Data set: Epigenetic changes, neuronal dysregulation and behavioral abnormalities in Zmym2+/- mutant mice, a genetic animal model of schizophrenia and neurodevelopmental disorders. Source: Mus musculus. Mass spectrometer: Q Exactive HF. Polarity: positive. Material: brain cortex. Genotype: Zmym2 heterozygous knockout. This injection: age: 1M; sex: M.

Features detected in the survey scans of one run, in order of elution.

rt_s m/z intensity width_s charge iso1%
759 100.076 2.2e6 3 - -
759 198.186 1.8e6 5 - -
759 196.170 9.7e5 1 - -
759 123.056 3.0e5 2 - -
760 118.065 2.8e5 1 - -
760 247.167 8.3e5 31 - -
760 124.087 6.0e5 3 - -
760 141.001 3.1e5 7 - -
760 196.170 1.0e6 2 - -
760 118.087 9.5e5 1 - -
760 167.013 6.3e5 5 - -
761 198.186 1.8e6 2 1 14
761 74.097 1.1e6 3 - -
761 216.086 5.9e5 8 - -
762 141.959 3.1e5 55 - -
763 124.087 5.8e5 5 - -
763 100.076 2.0e6 2 - -
763 125.987 1.1e6 3 - -
763 118.065 2.9e5 3 - -
763 129.139 3.3e5 5 - -
764 84.960 3.0e5 5 - -
764 100.076 2.2e6 3 - -
764 74.097 1.1e6 2 - -
765 74.097 1.1e6 7 - -
765 167.013 5.9e5 15 - -
765 118.065 2.8e5 2 - -
766 196.170 9.9e5 6 - -
766 100.076 2.0e6 1 - -
767 216.086 6.2e5 6 - -
768 118.065 2.9e5 1 - -
768 231.116 6.8e5 10 - -
768 114.067 1.1e6 13 - -
769 118.065 3.0e5 5 - -
770 125.987 1.1e6 1 - -
770 124.087 5.6e5 4 - -
770 129.139 3.1e5 6 - -
770 100.076 2.1e6 1 - -
770 198.186 1.8e6 12 - -
770 74.097 1.2e6 2 - -
770 125.987 1.1e6 1 - -
771 123.056 3.1e5 8 - -
771 231.116 7.3e5 6 - -
771 158.027 6.9e5 34 - -
771 125.987 1.1e6 1 - -
771 141.001 3.2e5 4 - -
771 118.065 3.0e5 1 - -
772 100.076 2.2e6 3 - -
772 74.097 1.2e6 1 - -
772 196.170 1.0e6 4 - -
772 118.087 9.8e5 8 - -
772 124.087 5.7e5 3 - -
772 84.960 3.2e5 6 - -
773 216.086 6.6e5 7 - -
773 118.065 2.9e5 3 - -
774 196.170 9.7e5 2 - -
774 198.186 1.7e6 2 - -
774 114.067 9.4e5 7 - -
775 100.076 2.0e6 1 - -
775 124.087 5.6e5 2 - -
775 141.001 3.1e5 3 - -
775 118.065 3.0e5 2 - -
775 123.056 2.9e5 5 - -
775 129.139 2.9e5 2 - -
776 129.139 3.0e5 2 - -
776 123.056 2.9e5 2 - -
777 182.986 4.0e5 28 - -
777 125.987 1.1e6 4 - -
777 74.097 1.2e6 2 - -
777 196.170 1.0e6 2 - -
778 118.087 9.6e5 6 - -
778 216.086 6.2e5 10 - -
778 141.001 3.2e5 2 - -
778 123.056 2.7e5 2 - -
778 100.076 1.9e6 1 - -
779 129.139 2.7e5 2 - -
779 125.987 1.1e6 2 - -
780 124.087 5.8e5 6 - -
780 129.139 2.7e5 1 - -
780 118.065 3.1e5 6 - -
780 141.001 2.9e5 2 - -
781 129.139 2.6e5 1 - -
781 125.987 1.0e6 1 - -
781 141.959 3.8e5 20 - -
782 123.056 2.9e5 2 - -
782 125.987 1.1e6 2 - -
782 167.013 5.8e5 8 - -
782 124.087 5.4e5 3 - -
782 141.001 3.0e5 4 - -
783 100.076 2.2e6 9 - -
783 129.139 2.7e5 3 - -
784 100.076 2.1e6 1 - -
784 125.987 1.0e6 2 - -
784 124.087 5.3e5 2 - -
785 74.097 1.2e6 1 - -
785 141.959 3.8e5 3 - -
785 198.186 1.8e6 14 1 14
785 182.985 4.5e5 7 - -
785 100.076 2.1e6 3 - -
785 74.097 1.2e6 3 - -
787 123.056 2.9e5 6 - -
787 125.987 1.0e6 2 - -
787 216.086 6.3e5 2 - -
787 182.985 4.7e5 2 - -
788 125.987 1.1e6 3 - -
788 141.001 3.0e5 5 - -
788 216.086 6.3e5 4 - -
789 100.076 2.1e6 1 - -
790 100.076 2.2e6 2 - -
790 196.170 1.0e6 14 - -
791 182.985 4.6e5 4 - -
791 141.001 3.0e5 2 - -
792 125.987 1.0e6 2 - -
792 74.097 1.1e6 2 - -
793 118.087 9.4e5 17 - -
793 129.139 2.5e5 4 - -
793 100.076 2.2e6 3 - -
793 125.987 1.1e6 2 - -
793 247.167 7.2e5 7 - -
793 182.985 5.0e5 4 - -
794 231.116 7.5e5 23 - -
794 216.086 6.4e5 4 - -
794 141.001 3.0e5 3 - -
794 118.065 3.1e5 9 - -
794 74.097 1.2e6 3 - -
794 158.027 6.9e5 13 - -
794 84.960 3.0e5 13 - -
794 123.056 2.9e5 3 - -
795 196.170 1.0e6 11 - -
795 124.087 5.3e5 3 - -
795 141.959 4.4e5 11 - -
795 147.169 3.8e5 9 - -
795 141.001 2.9e5 1 - -
796 74.097 1.2e6 2 - -
796 118.087 9.7e5 3 - -
796 141.001 3.0e5 2 - -
797 125.987 1.0e6 1 - -
797 247.167 7.1e5 3 - -
797 74.097 1.1e6 3 - -
797 216.086 6.4e5 3 - -
797 123.056 3.1e5 4 - -
797 198.186 1.8e6 12 1 13
798 100.076 2.2e6 5 - -
798 125.987 1.1e6 1 - -
798 182.985 5.2e5 6 - -
798 141.959 4.7e5 3 - -
798 141.001 3.3e5 3 - -
799 118.065 3.0e5 2 - -
799 125.987 1.0e6 2 - -
799 147.169 3.3e5 1 - -
799 100.076 2.1e6 1 - -
800 118.065 2.7e5 1 - -
801 74.097 1.2e6 2 - -
801 100.076 2.0e6 2 - -
801 182.985 5.1e5 2 - -
801 123.056 2.8e5 2 - -
802 74.097 1.1e6 2 - -
802 247.167 6.7e5 34 - -
802 124.087 5.1e5 4 - -
802 199.189 2.6e5 5 - -
803 125.987 1.0e6 3 - -
804 74.097 1.1e6 2 - -
804 182.985 5.2e5 3 - -
804 100.076 2.1e6 3 - -
804 216.086 6.0e5 4 - -
805 125.987 9.7e5 1 - -
805 118.065 3.0e5 4 - -
806 125.987 9.9e5 4 - -
806 124.087 4.9e5 3 - -
807 196.170 1.1e6 7 - -
807 141.001 3.2e5 10 - -
807 74.097 1.1e6 7 - -
808 124.087 5.3e5 6 - -
809 114.067 9.4e5 9 - -
809 118.087 8.8e5 8 - -
809 182.985 5.6e5 4 - -
809 141.959 5.3e5 14 - -
809 118.065 3.0e5 6 - -
809 123.056 3.0e5 9 - -
810 100.076 2.2e6 4 - -
811 125.987 9.9e5 3 - -
811 114.067 9.8e5 2 - -
812 158.027 7.3e5 41 - -
812 141.001 3.2e5 3 - -
812 216.086 6.4e5 6 1 13
813 196.170 1.0e6 10 - -
813 74.097 1.1e6 2 - -
813 114.067 9.7e5 4 - -
813 118.087 8.7e5 3 - -
814 182.985 6.1e5 8 - -
814 123.056 2.8e5 3 - -
814 100.076 2.1e6 1 - -
815 198.186 1.8e6 24 1 13
815 141.959 5.1e5 1 - -
815 141.001 2.9e5 3 - -
815 100.076 2.1e6 1 - -
815 125.987 1.0e6 4 - -
816 231.116 7.5e5 22 - -
816 216.086 6.2e5 5 - -
817 100.076 2.2e6 5 - -
817 141.959 5.2e5 2 - -
